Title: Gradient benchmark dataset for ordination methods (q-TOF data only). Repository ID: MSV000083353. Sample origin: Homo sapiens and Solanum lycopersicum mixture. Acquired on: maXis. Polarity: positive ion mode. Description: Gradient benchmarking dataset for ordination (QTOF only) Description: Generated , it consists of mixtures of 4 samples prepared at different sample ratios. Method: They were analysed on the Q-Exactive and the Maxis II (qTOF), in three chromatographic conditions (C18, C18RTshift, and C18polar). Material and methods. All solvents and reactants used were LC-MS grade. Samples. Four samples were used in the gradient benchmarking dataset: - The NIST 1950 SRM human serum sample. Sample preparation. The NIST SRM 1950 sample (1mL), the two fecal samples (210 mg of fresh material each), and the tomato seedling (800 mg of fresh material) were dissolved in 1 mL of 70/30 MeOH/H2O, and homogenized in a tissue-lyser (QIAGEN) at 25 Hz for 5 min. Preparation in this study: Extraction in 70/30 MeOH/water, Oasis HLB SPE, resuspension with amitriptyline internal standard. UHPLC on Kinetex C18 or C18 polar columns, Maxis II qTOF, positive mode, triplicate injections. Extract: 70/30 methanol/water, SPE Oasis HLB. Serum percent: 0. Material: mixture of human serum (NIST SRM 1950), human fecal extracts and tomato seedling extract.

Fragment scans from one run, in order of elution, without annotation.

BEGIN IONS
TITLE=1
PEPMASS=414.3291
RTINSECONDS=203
126.126 21
147.117 20
157.099 34
159.116 30
175.111 17
253.195 98
254.197 19
271.206 82
396.324 100
397.329 37
END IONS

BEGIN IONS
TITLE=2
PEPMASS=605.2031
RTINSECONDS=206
126.089 4
289.150 3
315.047 14
316.051 4
406.094 5
479.123 4
480.127 100
481.132 29
482.135 5
605.211 5
END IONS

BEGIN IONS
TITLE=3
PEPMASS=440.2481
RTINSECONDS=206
136.073 8
144.100 8
180.104 9
207.098 7
286.166 11
287.175 60
297.128 9
315.170 100
316.175 19
339.226 7
END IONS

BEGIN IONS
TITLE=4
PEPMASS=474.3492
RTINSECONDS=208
149.094 19
161.131 29
255.210 31
273.220 100
274.222 18
385.309 27
396.325 16
414.335 98
415.337 29
456.346 13
END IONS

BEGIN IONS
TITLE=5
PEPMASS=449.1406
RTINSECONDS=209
86.059 10
211.147 9
271.207 9
286.026 100
287.027 11
288.024 23
318.051 22
337.022 10
393.080 13
397.307 9
END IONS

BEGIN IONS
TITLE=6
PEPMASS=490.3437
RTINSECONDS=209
255.210 32
273.220 48
274.224 9
383.293 29
384.296 8
412.319 31
413.323 9
430.330 100
431.333 29
472.341 14
END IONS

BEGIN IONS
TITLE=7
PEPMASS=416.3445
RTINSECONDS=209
147.115 3
161.131 18
162.134 2
255.210 13
256.213 3
273.220 18
274.223 4
398.340 17
399.343 5
416.351 100
END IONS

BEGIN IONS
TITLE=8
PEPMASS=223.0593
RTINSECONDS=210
151.024 9
169.035 20
189.020 11
191.001 66
192.002 24
192.997 9
207.032 71
208.031 14
209.009 100
210.011 14
END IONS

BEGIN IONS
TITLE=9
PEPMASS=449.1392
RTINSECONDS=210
147.115 11
158.094 8
175.014 9
213.172 8
251.179 9
286.026 44
288.019 9
337.021 100
338.024 8
393.082 43
END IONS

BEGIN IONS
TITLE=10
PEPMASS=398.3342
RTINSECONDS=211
98.095 1
398.340 100
END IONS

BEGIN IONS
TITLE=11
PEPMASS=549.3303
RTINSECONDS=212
257.165 22
285.157 24
286.163 9
299.174 32
300.181 77
301.185 15
422.244 9
424.257 100
425.261 35
426.270 10
END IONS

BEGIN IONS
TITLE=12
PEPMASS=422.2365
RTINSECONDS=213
108.078 3
130.063 100
131.067 9
150.089 4
168.100 34
169.105 4
180.101 29
286.023 10
293.182 5
295.146 4
END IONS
